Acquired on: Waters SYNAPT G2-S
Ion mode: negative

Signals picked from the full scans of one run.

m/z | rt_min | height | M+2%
425.167 | 2.63 | 1.6e5 | -
368.081 | 2.63 | 4.2e4 | -
193.036 | 2.63 | 3.3e4 | -
387.166 | 2.63 | 1.5e4 | -
445.207 | 2.63 | 8.2e3 | -
321.156 | 2.63 | 5.6e3 | -
311.077 | 2.63 | 5.0e3 | -
345.155 | 2.69 | 1.3e5 | -
201.113 | 2.69 | 2.0e4 | -
465.197 | 2.69 | 1.5e4 | -
379.103 | 2.69 | 9.2e3 | -
257.012 | 2.69 | 7.6e3 | -
172.098 | 2.69 | 4.9e3 | -
259.028 | 2.69 | 4.8e3 | -
413.144 | 2.69 | 4.7e3 | -
469.134 | 2.69 | 3.7e3 | -
177.056 | 2.69 | 3.6e3 | -
429.177 | 2.69 | 3.4e3 | -
337.150 | 2.69 | 3.4e3 | -
369.118 | 2.69 | 3.3e3 | -
329.034 | 2.69 | 3.2e3 | -
350.088 | 2.78 | 1.2e5 | -
373.115 | 2.78 | 6.0e4 | -
333.121 | 2.78 | 1.3e4 | -
215.092 | 2.78 | 1.0e4 | -
279.091 | 2.78 | 6.3e3 | -
308.117 | 2.78 | 5.8e3 | -
197.082 | 2.78 | 5.2e3 | -
409.186 | 2.78 | 3.9e3 | -
427.197 | 2.84 | 6.7e5 | -
245.012 | 2.84 | 2.7e4 | -
243.124 | 2.84 | 1.9e4 | -
341.124 | 2.84 | 1.4e4 | -
165.056 | 2.84 | 1.0e4 | -
347.134 | 2.84 | 8.0e3 | -
235.059 | 2.84 | 6.7e3 | -
496.187 | 2.84 | 5.1e3 | -
267.124 | 2.84 | 5.0e3 | -
258.991 | 2.84 | 3.6e3 | -
227.129 | 2.84 | 3.5e3 | -
